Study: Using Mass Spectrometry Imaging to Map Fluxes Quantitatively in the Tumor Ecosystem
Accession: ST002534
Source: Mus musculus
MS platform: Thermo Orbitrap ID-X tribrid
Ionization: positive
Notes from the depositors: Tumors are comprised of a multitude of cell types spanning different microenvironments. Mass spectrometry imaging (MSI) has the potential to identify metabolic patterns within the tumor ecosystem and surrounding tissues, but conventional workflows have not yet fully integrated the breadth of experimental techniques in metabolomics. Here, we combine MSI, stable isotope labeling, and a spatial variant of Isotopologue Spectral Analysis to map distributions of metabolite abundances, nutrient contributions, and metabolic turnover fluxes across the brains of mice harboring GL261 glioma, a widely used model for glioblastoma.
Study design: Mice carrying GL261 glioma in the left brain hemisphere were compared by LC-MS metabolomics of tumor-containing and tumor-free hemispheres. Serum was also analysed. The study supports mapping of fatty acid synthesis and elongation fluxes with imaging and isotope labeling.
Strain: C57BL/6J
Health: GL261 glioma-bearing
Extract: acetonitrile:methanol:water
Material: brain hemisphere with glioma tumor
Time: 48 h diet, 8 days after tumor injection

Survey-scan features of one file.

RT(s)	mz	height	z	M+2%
311	97.076	3.3e3	-	-
311	106.048	3.2e3	-	-
312	212.092	7.4e4	-	-
312	190.144	7.1e4	-	-
312	201.016	7.0e4	-	-
312	146.080	4.6e4	-	-
312	100.076	4.5e4	-	-
312	123.055	3.7e4	-	-
312	275.135	3.3e4	-	-
312	276.139	2.6e4	-	-
312	567.191	2.2e4	-	-
312	278.993	2.1e4	-	-
312	104.070	2.1e4	-	-
312	130.159	1.8e4	-	-
312	95.060	1.7e4	-	-
312	128.071	1.5e4	-	-
312	589.173	1.2e4	-	-
312	257.124	1.2e4	-	-
312	258.108	1.2e4	-	-
312	495.187	9.5e3	-	-
312	158.154	9.4e3	-	-
312	88.076	8.1e3	-	-
312	140.995	8.0e3	-	-
312	302.207	6.3e3	-	-
312	125.071	5.5e3	-	-
312	82.048	5.4e3	-	-
312	103.131	4.4e3	-	-
314	229.155	3.8e4	-	-
314	344.091	2.1e4	-	-
314	222.998	2.0e4	-	-
314	279.119	1.7e4	-	-
314	126.103	1.6e4	-	-
314	133.060	1.2e4	-	-
314	146.092	6.8e3	-	-
314	188.070	5.5e3	-	-
314	166.086	5.3e3	-	-
314	96.068	5.3e3	-	-
316	170.090	7.4e4	-	-
316	174.033	4.2e4	-	-
316	146.979	2.3e4	-	-
316	143.082	1.7e4	-	-
316	148.061	8.8e3	-	-
316	135.030	8.2e3	-	-
316	131.118	7.5e3	-	-
318	105.074	8.0e3	-	-
320	173.476	7.5e4	-	-
320	162.124	3.1e4	-	-
320	132.056	1.4e4	-	-
322	393.329	6.1e4	-	-
322	85.028	5.2e4	-	-
322	123.964	3.9e4	-	-
322	291.155	3.7e4	-	-
322	118.064	3.3e4	-	-
322	332.075	1.8e4	-	-
324	105.045	5.2e4	-	-
324	102.090	5.0e4	-	-
324	93.040	3.4e4	-	-
324	162.732	3.1e4	-	-
324	247.129	3.0e4	-	-
324	202.180	2.9e4	-	-
324	392.112	2.9e4	-	-
324	121.065	2.5e4	-	-
324	116.143	2.4e4	-	-
326	144.065	5.5e4	-	-
326	162.127	4.3e4	-	-
326	162.097	4.0e4	-	-
326	103.038	3.6e4	-	-
326	112.051	3.3e4	-	-
326	162.090	2.5e4	-	-
326	87.044	2.4e4	-	-
326	162.099	2.4e4	-	-
326	109.065	2.3e4	-	-
326	103.054	1.8e4	-	-
326	88.076	1.4e4	-	-
327	136.062	6.4e4	-	-
327	158.154	2.3e4	-	-
327	88.112	2.2e4	-	-
327	90.091	1.3e4	-	-
329	87.044	5.4e4	-	-
329	641.201	5.4e4	-	-
329	274.087	4.7e4	-	-
329	101.060	3.6e4	-	-
329	393.831	1.7e4	-	-
331	194.084	5.8e4	-	-
331	127.073	4.7e4	-	-
331	314.085	4.6e4	-	-
331	103.956	3.9e4	-	-
331	145.097	3.2e4	-	-
331	138.091	3.2e4	-	-
331	167.048	2.7e4	-	-
331	210.899	1.9e4	-	-
331	147.022	1.8e4	-	-
331	132.102	1.7e4	-	-
331	121.028	1.2e4	-	-
333	194.065	3.9e4	-	-
333	237.911	2.4e4	-	-
333	144.102	2.3e4	-	-
333	205.067	2.2e4	-	-
333	261.119	9.5e3	-	-
335	148.060	3.0e4	-	-
335	360.061	2.1e4	-	-
335	192.050	1.7e4	-	-
335	105.954	1.5e4	-	-
335	219.995	1.4e4	-	-
335	352.117	1.2e4	-	-
335	95.013	1.1e4	-	-
335	255.017	8.8e3	-	-
335	354.976	8.8e3	-	-
335	296.043	8.7e3	-	-
335	762.600	8.6e3	-	-
335	318.025	5.1e3	-	-
335	129.066	4.2e3	-	-
336	176.092	7.1e4	1	-
336	383.039	6.4e4	-	-
336	123.964	6.3e4	-	-
336	380.972	5.5e4	-	-
336	116.071	4.6e4	-	-
336	376.017	4.0e4	-	-
336	340.980	4.0e4	-	-
336	389.086	3.1e4	-	-
336	276.999	2.5e4	-	-
336	263.003	2.3e4	-	-
336	368.082	2.3e4	-	-
336	302.995	2.0e4	-	-
336	130.159	1.8e4	-	-
336	298.040	1.6e4	-	-
336	461.017	1.6e4	-	-
336	373.038	1.6e4	-	-
336	453.994	1.5e4	-	-
336	351.056	1.5e4	-	-
336	378.084	1.4e4	-	-
336	213.095	1.3e4	-	-
336	375.021	1.2e4	-	-
336	370.098	1.2e4	-	-
336	237.006	1.1e4	-	-
336	281.013	1.1e4	-	-
336	456.061	9.1e3	-	-
336	83.060	9.0e3	-	-
336	72.081	8.8e3	-	-
336	388.090	6.9e3	-	-
336	261.144	6.6e3	-	-
336	129.102	4.7e3	-	-
336	363.089	4.0e3	-	-
336	191.091	3.4e3	-	-
338	234.077	5.7e4	-	-
338	217.155	5.4e4	-	-
338	375.053	2.3e4	-	-
338	176.971	1.8e4	-	-
338	458.950	1.7e4	-	-
338	379.976	1.6e4	-	-
338	387.019	1.6e4	-	-
338	130.050	1.4e4	-	-
338	93.045	1.0e4	-	-
338	70.065	9.3e3	-	-
338	250.051	8.6e3	-	-
338	148.097	8.5e3	-	-
338	200.128	7.0e3	-	-
338	296.973	6.5e3	-	-
338	99.055	5.5e3	-	-
338	387.089	5.4e3	-	-
338	405.144	5.1e3	-	-
338	342.166	5.1e3	-	-
338	309.042	4.5e3	-	-
338	400.244	3.0e3	-	-
340	189.087	7.5e4	-	-
340	246.145	4.2e4	-	-
340	239.139	3.9e4	1	-
340	132.065	2.1e4	-	-
340	261.058	1.8e4	-	-
340	231.098	1.1e4	-	-
340	371.113	1.0e4	-	-
340	270.108	9.5e3	-	-
340	358.126	9.2e3	-	-
340	255.107	9.1e3	-	-
340	156.102	8.3e3	-	-
340	105.074	8.0e3	-	-
340	291.069	7.5e3	-	-
340	236.938	6.6e3	-	-
340	792.554	6.1e3	-	-
340	143.082	5.8e3	-	-
340	234.073	4.9e3	-	-
340	125.107	4.7e3	-	-
340	198.953	4.3e3	-	-
342	221.003	2.1e4	-	-
342	117.066	2.1e4	-	-
342	137.046	2.0e4	-	-
342	229.118	2.0e4	-	-
342	284.080	1.4e4	-	-
342	364.117	1.1e4	-	-
342	176.126	7.5e3	-	-
342	666.586	6.6e3	-	-
342	195.123	6.0e3	-	-
342	146.081	4.9e3	-	-
342	776.559	4.5e3	-	-
343	574.095	6.3e4	1	-
343	320.091	4.5e4	-	-
343	80.049	3.6e4	-	-
343	105.045	3.5e4	-	-
343	190.107	3.3e4	-	-
343	220.082	2.1e4	-	-
343	86.060	2.1e4	-	-
343	365.174	1.7e4	-	-
343	175.105	1.7e4	-	-
343	112.076	1.6e4	-	-
343	198.076	1.5e4	-	-
343	213.073	1.2e4	-	-
343	312.116	1.2e4	1	-
343	90.091	1.2e4	-	-
343	84.081	1.1e4	-	-
343	121.086	1.1e4	-	-
343	233.063	1.0e4	-	-
343	389.104	8.4e3	-	-
343	89.060	7.8e3	-	-
343	287.067	7.7e3	-	-
343	247.165	7.5e3	-	-
343	261.121	7.5e3	-	-
343	226.180	6.2e3	-	-
343	80.024	5.9e3	-	-
343	213.123	5.8e3	-	-
343	342.073	5.7e3	-	-
343	168.069	5.5e3	-	-
343	213.037	5.4e3	-	-
343	134.045	4.7e3	-	-
343	114.055	3.5e3	-	-
345	123.055	4.9e4	-	-
345	259.045	2.8e4	-	-
345	180.066	2.0e4	-	-
345	126.066	1.7e4	-	-
345	130.050	1.6e4	-	-
345	263.069	1.1e4	-	-
345	469.938	9.4e3	-	-
345	596.077	9.1e3	-	-
345	333.086	8.7e3	-	-
345	236.113	8.5e3	-	-
345	286.140	8.5e3	-	-
345	84.044	8.1e3	-	-
345	380.112	6.3e3	-	-
345	281.026	4.5e3	-	-
345	109.076	3.8e3	-	-
345	304.150	3.8e3	-	-
345	75.010	3.1e3	-	-
347	176.128	5.1e4	-	-
347	127.073	4.8e4	-	-
347	204.123	2.6e4	-	-
347	175.071	9.5e3	-	-
347	269.107	8.6e3	-	-
347	194.117	5.9e3	-	-
347	391.961	5.5e3	-	-
347	330.129	4.2e3	-	-
347	367.047	3.6e3	-	-
347	122.081	3.6e3	-	-
347	451.927	3.5e3	-	-
349	247.129	2.5e4	-	-
349	170.057	2.3e4	-	-
349	148.060	2.0e4	-	-
349	263.069	1.5e4	-	-
349	168.076	1.3e4	-	-
349	171.076	1.0e4	-	-
349	222.097	1.0e4	-	-
349	365.105	7.6e3	-	-
349	123.100	6.5e3	-	-
349	366.139	5.5e3	-	-
349	203.048	5.1e3	-	-
349	394.332	4.3e3	-	-
349	389.214	4.3e3	-	-
349	276.195	4.2e3	-	-
349	547.915	4.0e3	-	-
349	308.085	4.0e3	-	-
349	330.073	3.8e3	-	-
349	138.055	3.8e3	-	-
349	239.135	3.3e3	-	-
349	218.102	3.2e3	-	-
349	270.148	3.2e3	-	-
349	152.082	2.8e3	-	-
351	102.127	5.3e4	-	-
351	120.064	4.9e4	-	-
351	406.132	2.8e4	1	-
351	134.081	1.9e4	-	-
351	188.101	1.5e4	-	-
351	596.217	1.5e4	-	-
351	358.068	1.4e4	-	-
351	259.129	1.2e4	-	-
351	384.150	1.2e4	-	-
351	248.035	8.5e3	-	-
351	130.086	6.4e3	-	-
351	294.145	5.9e3	-	-
351	170.117	4.6e3	-	-
351	166.072	4.5e3	-	-
351	93.034	3.2e3	-	-
353	233.110	5.2e4	-	-
353	126.066	3.1e4	-	-
353	290.081	2.2e4	-	-
353	95.060	1.3e4	-	-
353	274.187	8.6e3	-	-
353	215.102	7.5e3	-	-
353	179.048	5.6e3	-	-
353	74.096	5.2e3	-	-
353	386.125	4.8e3	-	-
353	365.207	4.5e3	-	-
353	126.055	4.2e3	-	-
355	170.058	4.1e4	-	-
355	216.087	2.9e4	-	-
355	206.048	2.2e4	-	-
355	190.977	1.2e4	-	-
355	170.081	1.0e4	-	-
355	298.097	4.9e3	-	-
357	174.087	4.8e4	-	-
357	252.144	3.8e4	-	-
357	84.044	2.0e4	-	-
357	145.134	1.1e4	-	-
357	83.060	9.1e3	-	-
359	194.085	5.8e4	-	-
359	734.569	4.1e4	-	-
359	138.091	2.7e4	-	-
359	731.606	2.5e4	-	-
359	233.149	2.0e4	-	-
359	517.121	1.7e4	-	-
359	250.085	1.0e4	-	-
360	370.052	4.3e4	-	-
360	745.140	4.2e4	-	-
360	144.066	3.8e4	-	-
360	136.059	3.6e4	-	-
360	541.148	2.7e4	-	-
360	495.067	2.5e4	-	-
360	238.014	1.9e4	-	-
362	87.017	5.9e4	-	-
364	820.147	7.2e4	-	-
364	378.047	7.1e4	-	-
364	725.111	6.4e4	-	-
364	127.024	6.4e4	-	-
364	876.110	6.2e4	-	-
364	127.019	6.1e4	-	-
364	523.047	4.4e4	-	-
364	116.143	3.9e4	-	-
364	125.000	3.6e4	-	-
364	753.091	3.4e4	-	-
364	88.112	2.8e4	-	-
365	758.169	6.6e4	-	-
365	126.017	6.5e4	-	-
365	127.019	6.2e4	-	-
365	98.984	5.0e4	-	-
365	336.087	4.6e4	-	-
365	110.007	1.3e4	-	-
372	132.122	6.0e4	-	-
372	132.097	5.5e4	-	-
372	131.623	4.3e4	-	-
374	264.143	6.6e4	-	-
374	91.058	5.9e4	-	-
376	132.093	6.7e4	-	-
376	132.060	5.5e4	-	-
376	132.532	5.0e4	-	-
376	132.102	5.0e4	-	-
376	121.966	3.6e4	-	-
379	83.060	7.1e4	-	-
382	83.060	7.2e4	-	-
382	130.069	3.3e4	-	-
384	116.143	2.7e4	-	-
386	81.045	7.3e4	-	-
388	122.096	7.5e4	-	-
388	85.028	6.1e4	-	-
388	213.098	2.7e4	-	-
388	93.040	1.6e4	-	-
388	158.154	1.5e4	-	-
388	162.112	1.4e4	-	-
389	176.054	7.0e4	-	-
389	147.069	5.9e4	-	-
389	158.043	4.5e4	-	-
389	112.039	1.7e4	-	-
389	152.032	1.4e4	-	-
391	425.045	4.0e4	-	-
391	130.159	3.2e4	-	-
391	130.044	3.0e4	-	-
393	367.150	4.0e4	-	-
393	367.132	2.8e4	-	-
393	138.091	2.1e4	-	-
395	68.049	7.5e4	-	-
395	133.060	5.2e4	-	-
395	381.103	3.3e4	-	-
396	80.049	6.9e4	-	-
396	427.106	5.0e4	-	-
396	250.140	3.7e4	-	-
396	198.037	2.7e4	-	-
396	389.121	2.6e4	-	-
398	87.063	5.2e4	-	-
398	323.002	1.8e4	-	-
398	139.988	1.2e4	-	-
400	207.134	1.5e4	-	-
401	173.020	4.8e4	-	-
401	275.053	4.5e4	-	-
401	104.076	2.9e4	-	-
401	75.010	7.8e3	-	-
403	171.113	4.6e4	-	-
403	130.159	2.9e4	-	-
403	104.037	2.7e4	-	-
403	168.044	2.7e4	-	-
405	114.066	6.9e4	-	-
405	195.003	5.4e4	-	-
405	118.060	5.1e4	-	-
405	194.084	5.1e4	-	-
405	125.000	4.0e4	-	-
